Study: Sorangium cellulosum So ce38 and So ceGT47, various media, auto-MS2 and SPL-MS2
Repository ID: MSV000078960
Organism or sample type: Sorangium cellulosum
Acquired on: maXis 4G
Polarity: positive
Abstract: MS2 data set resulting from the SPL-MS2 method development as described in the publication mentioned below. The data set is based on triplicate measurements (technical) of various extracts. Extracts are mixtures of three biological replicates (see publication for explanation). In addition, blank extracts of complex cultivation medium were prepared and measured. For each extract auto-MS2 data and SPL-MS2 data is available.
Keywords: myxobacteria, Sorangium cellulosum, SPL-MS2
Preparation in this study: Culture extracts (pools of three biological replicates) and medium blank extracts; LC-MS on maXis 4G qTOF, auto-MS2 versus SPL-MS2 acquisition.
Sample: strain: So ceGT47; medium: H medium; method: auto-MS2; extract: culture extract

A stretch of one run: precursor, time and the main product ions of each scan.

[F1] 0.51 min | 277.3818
strong (>30%): 261.076
medium (5-30%): 262.079

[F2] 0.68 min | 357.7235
strong (>30%): 155.083 158.094 175.119 217.082 229.129 235.121 258.145 297.158 315.166 340.162

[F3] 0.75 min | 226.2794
strong (>30%): 209.129
medium (5-30%): 154.074 181.134 210.132

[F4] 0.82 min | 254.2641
strong (>30%): 194.129 195.113
medium (5-30%): 167.118 196.117 220.108 237.135
weak (<5%): 167.138

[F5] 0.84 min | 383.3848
strong (>30%): 175.119 181.098 209.093 255.145 341.183 366.177
medium (5-30%): 158.092 252.097 256.149 323.171

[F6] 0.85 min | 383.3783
strong (>30%): 175.120 181.098 209.092 254.162 255.145 323.171 341.182 366.177
medium (5-30%): 228.170 320.172

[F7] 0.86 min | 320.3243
strong (>30%): 233.129 261.123
medium (5-30%): 216.102 262.127 275.149 303.143
weak (<5%): 188.107 234.132 260.139 278.150

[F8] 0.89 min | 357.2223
strong (>30%): 183.113
medium (5-30%): 148.118 184.117 210.159 211.110 228.171 246.180 254.161 255.167 256.166

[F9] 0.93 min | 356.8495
strong (>30%): 181.097 183.113
medium (5-30%): 209.092 211.110 240.134 244.130 246.181 251.151 256.165 258.144

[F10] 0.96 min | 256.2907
strong (>30%): 169.134 197.129
medium (5-30%): 198.132 239.150
weak (<5%): 170.138 185.105 195.112 211.156

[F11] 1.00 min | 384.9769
strong (>30%): 175.119 183.113 268.139 368.190 383.204
medium (5-30%): 158.093 184.117 257.161 286.151 343.195

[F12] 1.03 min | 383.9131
strong (>30%): 240.147 251.114 268.140 286.151
medium (5-30%): 181.097 209.092 255.145 269.142 324.156 349.150

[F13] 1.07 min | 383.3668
strong (>30%): 209.092 240.146 251.114 268.140 286.151
medium (5-30%): 223.118 255.145 269.143 324.155 349.151

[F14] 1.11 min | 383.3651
strong (>30%): 240.145 268.139 286.151
medium (5-30%): 209.091 251.114 255.144 269.141 319.172 323.171 324.156

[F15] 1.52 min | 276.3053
strong (>30%): 175.086 231.149 259.144
medium (5-30%): 176.090 186.128 203.080 214.123 232.152 242.186 260.148

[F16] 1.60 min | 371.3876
strong (>30%): 197.129
medium (5-30%): 147.114 198.131 225.123 260.197 261.198 270.179 326.207 343.237

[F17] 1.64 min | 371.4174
strong (>30%): 197.129
medium (5-30%): 147.113 198.132 213.124 225.124 260.197 270.181
weak (<5%): 343.232

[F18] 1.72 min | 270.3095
strong (>30%): 183.149 211.145
medium (5-30%): 212.148 253.166
weak (<5%): 184.152

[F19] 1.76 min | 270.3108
strong (>30%): 183.150 211.144
medium (5-30%): 184.153 212.149 253.165
weak (<5%): 166.123

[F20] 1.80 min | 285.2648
strong (>30%): 212.118 257.140 270.193
medium (5-30%): 166.061 213.121 224.118 239.129 258.143 267.125 268.108

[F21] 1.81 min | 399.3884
strong (>30%): 175.119 197.129
medium (5-30%): 158.093 198.132 225.124 271.176 311.207 357.211 382.207 383.211

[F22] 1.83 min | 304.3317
strong (>30%): 217.133 245.129
medium (5-30%): 200.107 246.131 287.150
weak (<5%): 175.087 218.137

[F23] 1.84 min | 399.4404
strong (>30%): 197.129
medium (5-30%): 158.093 175.119 176.122 198.133 245.128 271.177 311.205 357.213 382.208

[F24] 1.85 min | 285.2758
strong (>30%): 212.118 257.139
medium (5-30%): 166.061 213.120 240.112 258.141 267.124 268.109 269.112
weak (<5%): 187.087

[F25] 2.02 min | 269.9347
strong (>30%): 183.149 211.144
medium (5-30%): 209.128 212.148 226.155 253.166
weak (<5%): 181.132 184.153 250.137

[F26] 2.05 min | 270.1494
strong (>30%): 183.150 211.144
medium (5-30%): 209.129 212.146 253.166
weak (<5%): 184.152 210.161

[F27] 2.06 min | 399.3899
strong (>30%): 175.120 197.129 198.130 271.176 311.206 357.209 382.209
medium (5-30%): 158.094 201.122 211.144

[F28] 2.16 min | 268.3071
strong (>30%): 209.129 226.155
medium (5-30%): 181.134 210.130 227.160
weak (<5%): 154.073 191.117

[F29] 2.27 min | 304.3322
strong (>30%): 217.134 245.129
medium (5-30%): 200.107 218.137 246.132 287.150
weak (<5%): 175.088 244.145 259.155

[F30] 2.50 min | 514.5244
strong (>30%): 255.145
medium (5-30%): 175.119 212.140 230.150 256.148 272.172
weak (<5%): 167.082 215.085 237.134 472.219

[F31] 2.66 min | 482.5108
strong (>30%): 270.145
medium (5-30%): 173.092 185.165 271.148
weak (<5%): 213.159 272.149 279.145

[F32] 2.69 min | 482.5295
strong (>30%): 270.145
medium (5-30%): 173.092 185.165 213.160 271.148
weak (<5%): 272.149 284.163

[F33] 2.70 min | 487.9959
strong (>30%): 201.124 229.117 237.135 240.098 254.163 255.144 260.161 272.169 292.127 482.304

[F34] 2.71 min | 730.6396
strong (>30%): 255.144 272.173 391.194 487.780 488.282

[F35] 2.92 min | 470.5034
strong (>30%): 183.114 197.128 225.122 246.182 260.196 413.713 414.224 414.718
medium (5-30%): 147.114 244.168

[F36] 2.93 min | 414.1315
strong (>30%): 221.103 249.098 272.172 400.265
medium (5-30%): 159.092 222.106 254.161 303.145 365.192 401.269

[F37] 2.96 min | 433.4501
strong (>30%): 286.151
medium (5-30%): 166.087 209.092 240.146 251.114 268.140 269.124 287.153 305.160
weak (<5%): 181.098

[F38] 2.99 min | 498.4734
strong (>30%): 175.119 197.129 257.161 496.285
medium (5-30%): 158.093 225.123 255.145 258.164 324.191 456.280

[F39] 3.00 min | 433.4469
strong (>30%): 286.151
medium (5-30%): 166.087 209.092 240.146 251.114 268.140 269.124 287.154 305.160 306.164

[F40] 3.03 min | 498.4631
strong (>30%): 175.119 197.129 257.160
medium (5-30%): 255.145 258.164 274.186 296.197 324.191 456.282 496.286

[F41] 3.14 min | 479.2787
strong (>30%): 183.150 211.144 269.113
medium (5-30%): 212.146 249.159 253.130 270.143 277.155 374.207 477.246

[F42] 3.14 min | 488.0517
strong (>30%): 197.128 237.136 244.129 268.165 367.208 423.748 424.253 465.265 479.264
medium (5-30%): 366.220

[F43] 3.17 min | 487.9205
strong (>30%): 197.128 237.133 244.130 254.160 268.165 367.210 423.749 424.249 465.269 479.268

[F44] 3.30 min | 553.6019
strong (>30%): 244.129
medium (5-30%): 197.129 245.132 310.212
weak (<5%): 169.134 227.102 270.144 357.213 407.262 454.264

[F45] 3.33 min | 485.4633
strong (>30%): 197.129 243.134
medium (5-30%): 198.132 225.123 244.136

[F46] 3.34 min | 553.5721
strong (>30%): 244.129 277.154
medium (5-30%): 197.128 213.124 243.133 245.130 249.160 270.145 278.158 314.168

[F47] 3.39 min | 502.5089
strong (>30%): 244.165
medium (5-30%): 201.122 226.154 227.157 231.114 245.166 263.139 356.162 414.211 452.745

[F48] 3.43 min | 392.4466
strong (>30%): 183.150
medium (5-30%): 182.082 184.153 211.145 212.147 295.165 296.166
weak (<5%): 229.153 364.206 390.206

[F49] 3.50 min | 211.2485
strong (>30%): 154.073 183.149 194.117
medium (5-30%): 155.080 155.154 166.122 184.153

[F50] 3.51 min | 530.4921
strong (>30%): 255.145
medium (5-30%): 211.146 212.141 230.149 231.113 244.129 256.148 272.172
weak (<5%): 175.118 488.250

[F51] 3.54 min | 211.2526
strong (>30%): 154.074 183.149
medium (5-30%): 155.081 155.155 166.122 184.152 194.118 209.127

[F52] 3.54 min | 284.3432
strong (>30%): 225.159 242.186
medium (5-30%): 197.164 207.150 226.162 243.188

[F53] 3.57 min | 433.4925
strong (>30%): 173.092 233.165
medium (5-30%): 174.095 211.144 217.136 234.169 261.159 263.139 320.159 409.736

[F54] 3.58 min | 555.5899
strong (>30%): 244.129
medium (5-30%): 185.165 213.160 245.132 343.197
weak (<5%): 227.102 312.227

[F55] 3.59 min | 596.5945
strong (>30%): 230.114 268.166 339.239 367.234 436.251 481.275
medium (5-30%): 214.118 240.170 337.188 453.280

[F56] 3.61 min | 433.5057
strong (>30%): 173.092 233.165
medium (5-30%): 174.096 234.169 245.128 261.159 263.138 320.160
weak (<5%): 262.165 321.160

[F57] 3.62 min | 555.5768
strong (>30%): 213.159 244.129 329.180
medium (5-30%): 185.166 197.128 232.131 245.132 270.143 341.179 343.196

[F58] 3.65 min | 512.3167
strong (>30%): 512.317
medium (5-30%): 175.119 201.125 211.144 213.123 225.124 271.176
weak (<5%): 214.127 288.201 303.129

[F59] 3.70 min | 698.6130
strong (>30%): 255.145 458.248
medium (5-30%): 159.092 175.119 256.148 272.171 427.160 441.223 459.250 569.283

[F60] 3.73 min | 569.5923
strong (>30%): 255.145
medium (5-30%): 175.119 212.140 230.151 256.148 270.124 272.171 298.118
weak (<5%): 327.166 527.260

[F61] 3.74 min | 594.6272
strong (>30%): 185.165 213.160 235.145 263.140 376.222 569.282
medium (5-30%): 219.134 377.225 382.197 475.289

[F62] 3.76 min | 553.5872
strong (>30%): 231.113 277.118 277.155
medium (5-30%): 166.087 232.116 249.160 259.108 278.122 278.158
weak (<5%): 211.145

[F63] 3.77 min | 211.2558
strong (>30%): 183.149
medium (5-30%): 154.074 155.155 166.123 167.155 194.118 209.128

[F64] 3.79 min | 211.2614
strong (>30%): 183.150
medium (5-30%): 154.074 155.079 155.154 166.121 184.154 194.118 209.128

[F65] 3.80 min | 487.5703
strong (>30%): 211.144
medium (5-30%): 201.123 212.147 217.134 245.127 261.146 277.118 277.154 278.157 320.161

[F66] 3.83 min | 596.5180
strong (>30%): 199.181 251.114 268.142 270.145 284.160 286.149 433.219 522.809 593.340
medium (5-30%): 329.148

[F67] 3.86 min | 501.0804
strong (>30%): 200.140 226.118 244.130 245.128 288.202 323.687 324.187 359.170 385.219 402.245

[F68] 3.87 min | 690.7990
strong (>30%): 337.193 348.167 365.192 445.218 500.764 530.307 547.336 575.325 593.336 646.362

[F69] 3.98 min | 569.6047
strong (>30%): 244.129
medium (5-30%): 197.129 199.182 227.103 227.175 245.132 343.198
weak (<5%): 246.145 270.145 344.198

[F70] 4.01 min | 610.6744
strong (>30%): 253.129
medium (5-30%): 235.119 254.132
weak (<5%): 156.078 207.125 231.114 236.122 245.129 351.131 358.174

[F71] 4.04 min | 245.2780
strong (>30%): 154.074 172.112 217.133
medium (5-30%): 153.067 155.079 173.115 189.139 200.108 218.138 228.102

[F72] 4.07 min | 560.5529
strong (>30%): 173.092 336.154
medium (5-30%): 174.096 197.129 245.126 261.121 316.186 320.162 337.153 388.185

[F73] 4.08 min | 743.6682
strong (>30%): 237.135 244.129 445.180 462.206 479.237 501.280 518.308 550.308 596.313
medium (5-30%): 578.306

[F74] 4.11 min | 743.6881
strong (>30%): 237.134 451.242 462.210 479.236 492.247 497.235 518.304 550.312 596.311 741.356

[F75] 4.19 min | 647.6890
strong (>30%): 260.197 360.155 388.149 407.264
medium (5-30%): 233.165 261.200 389.152 408.267 473.237 501.233

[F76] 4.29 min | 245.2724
strong (>30%): 154.075 172.112 217.133
medium (5-30%): 173.115 199.123 218.135 228.101

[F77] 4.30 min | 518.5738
strong (>30%): 231.113 260.196
medium (5-30%): 147.113 232.116 233.164 242.186 259.107 261.200 372.190 407.263

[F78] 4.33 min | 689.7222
strong (>30%): 354.176 439.265 467.260 586.332 614.327
medium (5-30%): 297.157 336.166 355.179 440.267 468.262

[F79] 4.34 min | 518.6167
strong (>30%): 199.144 231.113 260.197 285.136 419.227
medium (5-30%): 224.105 267.127 344.203 407.263 439.260

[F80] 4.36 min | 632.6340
strong (>30%): 297.154 354.176 439.265 467.260
medium (5-30%): 336.165 355.178 373.149 382.244 440.267 468.263

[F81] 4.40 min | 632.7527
strong (>30%): 354.176 439.265 467.260
medium (5-30%): 297.155 336.165 355.179 382.243 440.268 468.263 614.327

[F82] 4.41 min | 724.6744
strong (>30%): 270.146 348.164 360.190 365.193 445.217 581.313 592.285 609.308 627.323 632.337

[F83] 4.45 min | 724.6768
strong (>30%): 217.132 244.128 245.129 270.146 348.162 356.206 365.193 366.196 564.291 627.321

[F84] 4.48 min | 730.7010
strong (>30%): 226.154 237.135 449.210 486.222 501.278 516.234 565.302 583.320 686.355 712.385

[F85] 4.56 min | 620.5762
strong (>30%): 211.144 279.134 342.183 410.172
medium (5-30%): 183.149 212.148 245.185 280.137 411.175 618.317

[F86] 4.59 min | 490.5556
strong (>30%): 173.092 320.159
medium (5-30%): 171.113 201.140 217.133 229.134 246.128 257.128 318.181 321.162

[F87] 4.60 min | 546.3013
strong (>30%): 546.301
medium (5-30%): 200.139 217.134 228.135 268.140 279.169 305.162 433.218 434.219 449.234

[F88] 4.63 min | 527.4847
strong (>30%): 221.103 249.098
medium (5-30%): 222.106 250.101 270.141 279.170 368.169 396.166 397.170
weak (<5%): 197.128

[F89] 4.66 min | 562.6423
strong (>30%): 187.108 334.175
medium (5-30%): 188.111 201.123 217.133 229.118 245.127 330.181 335.179 376.185

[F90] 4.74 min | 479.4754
strong (>30%): 235.108 263.103
medium (5-30%): 217.154 233.164 236.111 264.106
weak (<5%): 189.104 219.135 245.093 362.169

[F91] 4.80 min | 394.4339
strong (>30%): 235.108
medium (5-30%): 189.102 218.081 236.111
weak (<5%): 217.098 245.090 263.100 279.171

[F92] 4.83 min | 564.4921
strong (>30%): 197.128 233.129 261.123 368.160 465.212 466.214
medium (5-30%): 205.097 360.191 361.193 369.163

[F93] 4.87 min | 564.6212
strong (>30%): 197.129 233.129 261.123 368.159 465.211
medium (5-30%): 205.097 262.126 360.189 369.163 466.216

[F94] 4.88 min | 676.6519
strong (>30%): 341.109 426.197 454.192
medium (5-30%): 223.108 313.114 342.112 408.186 427.200 455.195 601.257

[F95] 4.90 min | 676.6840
strong (>30%): 341.109 426.197 454.192
medium (5-30%): 223.108 313.113 342.111 408.186 427.200 455.196 539.260

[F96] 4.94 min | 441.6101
strong (>30%): 169.134 197.128 211.144 328.222
medium (5-30%): 183.149 185.166 213.159 229.152 231.171 329.226

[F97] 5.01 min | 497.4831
strong (>30%): 217.134 245.128 253.118
medium (5-30%): 166.087 207.112 218.138 235.109 246.132 332.159 382.174

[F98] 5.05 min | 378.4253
strong (>30%): 219.149
medium (5-30%): 220.153 231.170 247.143 248.149
weak (<5%): 219.113

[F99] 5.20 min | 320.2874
strong (>30%): 188.034 206.045 218.081 246.076 256.097 284.091
medium (5-30%): 200.071 228.102 230.081 257.099

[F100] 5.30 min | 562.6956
strong (>30%): 300.192
medium (5-30%): 169.097 203.139 235.108 236.112 263.102 301.195 304.132 360.155 431.192
